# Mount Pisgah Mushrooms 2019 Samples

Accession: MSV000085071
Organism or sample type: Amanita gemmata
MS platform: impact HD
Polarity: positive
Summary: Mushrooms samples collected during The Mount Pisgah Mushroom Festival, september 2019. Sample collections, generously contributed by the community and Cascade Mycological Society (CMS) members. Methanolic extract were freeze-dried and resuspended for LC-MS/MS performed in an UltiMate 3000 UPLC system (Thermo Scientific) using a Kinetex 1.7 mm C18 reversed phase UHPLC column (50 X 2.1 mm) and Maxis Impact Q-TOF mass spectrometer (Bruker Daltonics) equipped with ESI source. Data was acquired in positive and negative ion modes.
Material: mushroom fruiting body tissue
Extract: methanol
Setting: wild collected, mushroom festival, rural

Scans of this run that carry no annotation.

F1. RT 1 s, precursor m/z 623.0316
289.931:4 331.943:7 351.950:6 393.963:12 413.970:10 415.966:8 455.982:15 457.978:4 475.989:14 477.986:30 478.985:3 540.004:79 541.005:10 558.016:19 623.032:100

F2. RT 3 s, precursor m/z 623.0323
289.933:4 331.944:8 351.949:6 393.966:13 413.971:8 415.967:10 455.981:14 457.977:4 475.990:15 477.985:30 540.004:82 541.007:9 558.017:24 623.030:100

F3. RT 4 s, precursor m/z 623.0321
269.923:4 289.930:4 291.926:4 331.944:8 351.951:6 393.964:15 413.971:12 415.968:10 455.982:15 457.974:4 475.989:18 477.986:27 540.003:77 541.008:8 558.015:24 623.032:100

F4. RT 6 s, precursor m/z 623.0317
289.930:5 331.945:9 351.952:6 393.962:17 413.971:8 415.963:9 455.983:10 457.978:5 475.990:14 477.985:27 540.004:78 541.007:11 558.016:27 623.032:100

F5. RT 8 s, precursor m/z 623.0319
289.931:4 290.915:4 331.943:9 351.952:7 393.964:13 413.970:8 415.966:11 455.984:11 457.975:4 475.991:14 477.985:32 478.983:4 540.004:81 541.006:8 558.016:24 623.032:100

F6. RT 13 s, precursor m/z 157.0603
81.013:11 82.021:20 83.029:49 84.030:3 93.014:40 94.017:2 95.030:7 110.043:100 111.028:1 111.046:8

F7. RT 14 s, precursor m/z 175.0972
68.012:2 70.031:100 71.017:4 82.034:2 97.035:10 112.059:4 115.046:8 116.043:15 130.071:18 158.068:5 175.099:4

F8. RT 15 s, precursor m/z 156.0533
81.014:4 82.020:19 83.029:62 93.015:37 95.030:10 110.043:100 111.046:6

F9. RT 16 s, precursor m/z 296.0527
71.040:5 84.014:2 86.066:28 94.899:5 96.898:2 97.996:2 104.078:100 105.082:5 108.915:3 112.868:10 114.865:5 117.979:1 139.063:2 141.078:5 148.062:2 161.046:2 161.971:4 165.068:2 166.076:3 174.877:2 178.076:3 193.089:9 212.832:3 222.970:7 236.976:26 238.975:2 239.097:4 296.052:9

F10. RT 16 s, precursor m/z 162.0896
84.013:18 84.050:5 84.998:83 86.003:5 99.014:16 102.062:100 103.010:80 103.062:4 162.090:94

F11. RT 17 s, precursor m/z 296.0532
71.039:3 86.065:24 87.067:1 94.900:2 97.998:1 99.014:1 104.078:100 105.081:6 112.868:3 114.866:3 115.024:1 121.049:1 122.059:2 148.062:2 160.076:1 161.974:5 165.069:3 166.076:5 176.066:1 178.074:4 193.088:21 194.075:3 222.972:2 230.121:2 236.976:16 238.975:2 239.096:10 296.054:7

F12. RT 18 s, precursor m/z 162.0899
60.049:3 71.016:3 72.046:3 84.012:12 84.049:4 84.997:57 86.002:5 99.015:6 101.031:3 102.063:73 103.010:67 103.064:4 104.014:4 162.089:100

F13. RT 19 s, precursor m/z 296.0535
84.013:6 86.065:30 87.069:4 97.994:10 104.078:100 115.023:7 117.028:4 120.055:11 126.030:4 148.062:4 161.045:4 165.068:6 166.074:11 178.076:8 193.090:30 194.072:6 195.103:4 212.109:5 230.122:17 236.976:26 237.105:4 239.099:23 258.119:5 260.099:4 276.130:4 278.113:4 294.133:5 296.052:8

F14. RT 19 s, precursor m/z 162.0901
58.031:1 68.014:2 70.033:3 77.008:2 79.023:1 84.013:38 84.050:1 84.997:53 86.002:2 98.031:13 98.066:1 99.014:12 102.025:5 102.063:88 103.010:72 103.067:2 104.014:3 116.041:2 117.027:1 120.055:6 145.055:1 162.089:100

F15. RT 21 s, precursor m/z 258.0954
70.032:1 71.040:2 84.012:4 84.049:2 86.066:27 87.069:1 97.994:6 98.955:15 104.078:69 105.082:3 124.013:27 124.974:100 125.015:2 125.978:3 127.024:3 130.025:2 130.061:1 132.077:2 142.985:1 150.032:2 166.041:14 181.040:3 184.053:59 185.057:3 240.077:1 258.097:5

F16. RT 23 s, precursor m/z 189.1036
67.021:3 70.032:10 71.016:2 72.048:5 82.034:24 83.035:3 84.013:16 84.049:100 85.052:3 86.065:3 96.052:3 97.995:1 98.030:3 99.014:5 102.027:2 112.048:8 116.044:5 124.049:9 126.065:8 127.061:2 128.045:34 129.048:2 130.024:5 130.060:4 142.062:13 143.067:2 172.075:2 187.089:2

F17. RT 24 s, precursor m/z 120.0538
65.003:2 74.990:2 77.006:60 78.011:7 80.017:3 91.024:46 92.028:4 93.041:1 95.019:23 96.021:2 102.017:7 103.025:100 104.029:14 105.016:33 106.018:5 117.029:2 118.037:14 120.055:18

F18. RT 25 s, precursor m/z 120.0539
65.006:2 70.031:1 77.006:45 78.011:3 80.016:1 91.024:45 92.027:6 93.039:3 95.019:18 96.023:3 102.017:5 103.026:100 104.029:18 105.016:33 106.020:3 117.028:1 118.037:4 120.054:11

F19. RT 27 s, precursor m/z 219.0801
69.995:4 71.016:5 81.997:21 84.013:94 84.997:41 85.999:3 86.029:3 86.066:4 90.025:3 96.015:4 97.994:13 98.030:12 99.015:100 100.011:16 109.996:30 114.028:7 116.044:5 117.028:4 124.013:5 124.049:7 128.008:67 130.040:26 132.019:16 142.026:14 144.079:4 157.054:9 158.037:15 176.049:4

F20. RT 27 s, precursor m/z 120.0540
65.003:1 66.011:1 77.006:44 78.010:6 80.019:2 81.000:2 91.024:42 92.028:5 93.036:2 95.019:23 96.023:2 102.017:11 103.025:100 104.029:10 105.017:25 106.019:2 117.028:2 118.038:10 120.054:15

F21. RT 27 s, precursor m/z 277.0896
84.013:100 84.998:8 86.066:14 97.995:10 98.031:12 99.015:97 100.012:18 102.026:6 112.011:5 114.027:5 116.043:10 117.027:22 120.054:6 122.034:5 127.026:5 128.008:15 128.045:5 132.077:5 134.056:7 140.010:19 142.027:4 145.049:6 161.047:4 212.110:5 214.125:12 230.122:10 242.123:4 277.091:5

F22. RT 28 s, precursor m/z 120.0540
77.006:47 78.011:5 80.017:2 91.024:46 91.973:1 92.027:5 93.028:3 93.040:3 95.019:24 96.022:2 102.017:5 103.026:100 104.028:16 105.016:31 106.019:6 117.034:1 118.037:6 120.054:16

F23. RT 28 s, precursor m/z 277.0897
81.997:7 84.013:90 84.998:8 86.065:9 96.014:7 97.994:15 98.031:21 99.015:100 100.011:23 102.025:6 109.995:7 114.028:7 116.043:13 117.028:26 120.054:13 127.024:10 128.008:37 128.043:5 128.081:6 132.079:5 134.056:7 140.009:11 142.025:9 145.049:9 156.079:5 214.125:18 230.120:8 242.123:8

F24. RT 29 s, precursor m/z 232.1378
74.027:1 84.013:12 84.050:1 84.997:100 86.001:3 86.030:1 86.065:1 98.030:4 99.015:15 100.011:3 114.027:6 127.007:7 128.007:1 129.054:1 142.024:1 144.077:8 160.053:1 173.059:7 232.138:6

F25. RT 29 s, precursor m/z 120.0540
65.005:3 77.006:50 78.010:6 91.024:50 92.027:5 93.038:3 94.035:1 95.020:26 102.016:7 103.025:100 104.028:10 105.016:34 106.019:3 117.031:2 118.038:11 120.054:12

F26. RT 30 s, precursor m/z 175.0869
70.032:2 71.016:4 83.005:1 84.013:56 85.016:2 98.031:19 99.015:100 100.019:4 116.043:1

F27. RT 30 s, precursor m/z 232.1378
74.026:1 84.013:12 84.049:2 84.997:100 86.000:4 86.067:1 98.031:4 99.015:14 100.011:4 114.028:2 117.028:1 127.006:6 128.008:2 129.052:3 142.026:1 144.078:10 159.069:1 173.059:6 232.138:7

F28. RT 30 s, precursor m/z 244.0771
71.016:3 82.032:1 84.013:60 84.998:2 85.015:2 86.029:2 86.066:1 97.995:2 98.031:11 99.015:100 100.018:5 102.025:1 109.996:3 113.079:3 114.028:6 116.044:3 124.012:2 128.045:3 129.004:8 141.024:1 141.078:5 142.025:1 166.064:3 179.025:1 182.062:1 182.109:4 197.083:1 242.141:5

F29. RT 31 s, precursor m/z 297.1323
70.032:2 84.013:5 85.045:4 98.067:3 102.026:14 103.025:2 107.021:3 114.028:2 120.054:22 121.056:3 135.055:2 141.078:100 142.063:7 142.079:6 151.015:4 152.033:3 159.090:12 166.063:6 196.078:7 208.078:17 209.080:2 234.096:3 236.112:13 237.114:2 261.108:3 279.119:2 280.105:5 297.132:9

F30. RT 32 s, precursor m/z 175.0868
60.010:1 70.031:3 71.016:9 83.005:2 84.013:55 85.016:2 98.030:18 99.015:100 100.018:3 117.028:1

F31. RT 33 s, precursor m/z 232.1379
71.015:1 74.028:1 84.013:14 84.049:2 84.997:100 86.001:5 86.065:2 98.031:6 99.015:20 100.012:4 117.031:1 127.006:5 128.008:2 129.052:2 144.078:10 159.069:1 173.059:6 232.138:6

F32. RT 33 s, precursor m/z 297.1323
70.032:4 73.992:3 84.013:3 85.045:5 98.066:4 102.026:15 107.021:5 113.044:2 114.027:2 120.054:26 121.056:3 135.056:4 141.078:100 142.061:10 142.081:8 151.015:4 152.033:2 159.090:17 166.063:6 196.078:9 208.079:15 209.081:2 234.097:4 236.112:15 261.108:2 279.121:2 280.105:6 297.132:10

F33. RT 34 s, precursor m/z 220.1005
67.020:7 69.996:16 84.013:18 85.034:14 86.066:26 90.025:38 95.019:26 96.051:14 97.994:58 99.015:16 103.047:6 108.042:5 112.048:6 113.032:9 116.006:11 120.054:11 124.049:100 128.007:4 130.040:7 132.076:7 142.062:40 160.075:9 166.062:5 173.109:6 184.076:31 185.061:6 186.069:7 202.089:27

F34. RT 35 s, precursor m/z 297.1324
73.991:3 74.027:3 84.014:3 85.045:4 98.068:4 102.026:17 103.026:2 107.021:3 114.029:2 120.054:37 121.058:2 135.055:3 141.078:100 142.062:6 142.082:7 150.033:2 151.015:4 159.090:14 166.065:7 196.077:8 208.078:21 234.097:4 236.113:13 237.116:3 261.110:3 279.119:3 280.105:6 297.132:7

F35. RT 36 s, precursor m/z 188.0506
84.014:4 86.066:2 90.016:1 91.024:16 98.032:1 99.015:3 115.027:36 116.032:8 117.032:14 118.038:100 119.041:7 127.028:2 128.025:2 130.038:2 132.055:2 140.025:2 141.031:2 142.041:20 143.049:72 144.056:26 145.042:1 145.061:2 146.036:31 147.041:3 155.038:5 170.038:12 171.042:1 188.050:2

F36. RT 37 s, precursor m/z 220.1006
67.021:7 69.995:15 72.011:9 84.012:9 85.034:13 86.065:21 90.025:34 95.019:32 96.051:14 97.994:53 99.014:12 103.047:6 112.048:7 113.033:9 116.007:7 120.055:15 124.049:100 125.054:6 132.076:6 142.062:33 156.078:5 160.075:5 166.064:5 184.077:30 185.062:8 186.070:8 202.088:33 220.101:5

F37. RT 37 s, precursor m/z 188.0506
84.013:4 84.049:1 86.066:4 91.024:18 98.032:2 99.015:2 115.027:33 116.032:6 117.032:17 118.038:100 119.041:6 127.027:2 128.024:2 130.039:2 132.056:1 141.030:1 142.041:22 143.049:74 144.025:1 144.056:26 145.040:2 145.059:2 146.036:39 147.040:3 155.038:6 170.038:13 171.043:1 188.051:1

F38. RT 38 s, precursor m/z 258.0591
82.034:16 83.029:18 84.013:100 84.997:8 86.065:71 97.992:13 98.956:8 102.027:10 104.079:62 114.028:8 114.050:10 124.973:94 127.025:12 127.976:14 128.007:14 128.045:20 130.025:19 132.076:18 142.025:15 143.056:14 166.043:14 169.070:10 182.059:18 184.053:53 197.108:11 198.092:21 214.125:8 242.136:18

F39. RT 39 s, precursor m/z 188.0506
84.014:3 84.049:1 86.066:2 91.024:18 92.028:1 98.031:2 99.014:2 115.027:29 116.031:5 117.032:14 118.038:100 119.042:6 127.028:3 128.026:2 132.056:1 142.041:20 143.049:65 144.020:1 144.056:25 145.040:2 145.060:2 146.036:32 147.038:2 155.037:5 160.053:1 170.038:10 188.051:2

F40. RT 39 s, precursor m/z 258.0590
70.032:10 83.029:21 84.012:100 86.066:82 97.046:8 97.995:15 98.955:8 101.043:9 102.026:10 104.079:55 109.996:9 114.052:10 124.973:88 127.022:13 127.975:12 128.009:17 128.044:25 132.077:35 142.026:16 143.057:13 154.065:9 170.052:9 184.054:47 196.123:8 197.110:26 198.093:22 214.125:8 242.134:14

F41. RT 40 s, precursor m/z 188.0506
84.013:3 84.048:2 86.065:2 91.024:19 92.027:2 98.029:1 99.014:2 115.027:31 116.032:6 117.031:19 118.038:100 119.042:5 127.029:2 128.024:2 129.030:2 130.040:2 132.058:1 140.025:2 142.041:23 143.049:68 144.020:2 144.056:25 145.040:2 145.058:2 146.036:33 147.039:3 155.037:4 170.038:12

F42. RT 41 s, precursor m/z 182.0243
65.999:3 78.002:100 79.006:5 84.013:1 93.998:20 95.021:1 96.015:45 97.020:2 106.000:16 108.014:1 112.012:32 113.015:2 121.998:28 123.001:1 124.013:19 124.049:1 136.015:14 137.018:1 139.024:2 140.010:13 149.995:26 150.999:2 154.026:2 164.013:1

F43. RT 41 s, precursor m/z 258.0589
83.029:17 84.013:100 84.050:11 86.065:73 98.956:9 99.013:7 102.026:11 104.079:46 112.048:7 124.973:59 125.044:7 127.976:15 128.045:23 130.024:16 132.077:19 140.044:8 142.024:19 143.057:25 152.087:8 155.974:8 166.041:9 169.063:7 182.061:12 184.053:44 197.109:20 198.092:16 199.093:11 242.133:14

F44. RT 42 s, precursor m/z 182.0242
65.999:2 78.002:100 79.005:5 80.017:1 84.014:1 93.999:16 96.014:43 97.019:2 106.000:15 108.017:3 112.011:29 121.998:31 123.000:1 124.013:17 136.014:14 139.026:1 140.009:14 149.995:23 150.998:2 154.026:2 164.011:1

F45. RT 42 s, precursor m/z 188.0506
84.013:2 86.065:2 90.015:2 91.024:17 92.028:2 98.031:2 99.015:3 109.997:1 115.027:32 116.033:8 117.032:15 118.038:100 119.042:6 127.029:3 128.009:1 128.026:2 130.040:2 132.054:2 140.026:2 142.041:23 143.049:67 144.056:24 145.041:1 146.036:35 147.039:2 155.036:5 170.038:11 188.050:2

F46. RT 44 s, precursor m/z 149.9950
65.998:2 66.986:3 78.001:100 79.006:3 84.012:7 91.024:2 93.998:10 96.015:49 106.000:4 110.055:4 112.011:17 118.039:4 121.998:9 123.049:2 128.962:2 140.010:3

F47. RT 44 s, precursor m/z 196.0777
65.004:12 77.006:12 79.022:8 91.024:11 93.004:6 95.019:22 98.031:5 105.016:16 105.041:10 107.021:100 108.025:7 109.036:9 118.014:6 118.039:11 121.003:35 121.038:9 123.018:12 133.040:11 135.055:14 137.035:16 139.014:7 149.012:45 150.068:17 151.016:71 152.018:5 161.039:15 179.048:6 196.078:5

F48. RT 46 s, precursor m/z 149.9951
65.007:1 78.002:100 79.003:4 84.013:6 94.000:18 96.015:34 102.026:2 103.027:2 104.030:2 106.002:2 109.045:2 110.056:2 112.012:18 117.971:3 121.999:14 124.016:2 136.074:3 140.010:5 146.980:2 149.996:2

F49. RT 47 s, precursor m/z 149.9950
66.001:5 66.984:3 77.925:1 78.002:100 79.005:5 84.012:2 93.999:16 95.020:2 96.015:45 97.019:1 103.030:2 106.032:2 109.046:2 110.053:2 112.011:15 113.012:2 118.037:2 119.044:1 121.037:2 121.997:12 123.063:2 124.013:2 149.993:3

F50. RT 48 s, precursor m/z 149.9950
66.001:2 66.985:2 78.002:100 79.005:4 84.013:3 93.999:14 96.015:37 97.016:5 99.012:1 105.042:1 106.000:2 109.046:3 110.055:2 112.012:13 119.036:2 121.997:10 122.039:1 123.066:1 140.010:4

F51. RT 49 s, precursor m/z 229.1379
70.032:8 72.048:3 84.013:1 84.049:2 84.997:100 86.001:2 86.065:16 116.043:20 127.007:4 129.053:2 144.078:10 173.061:5
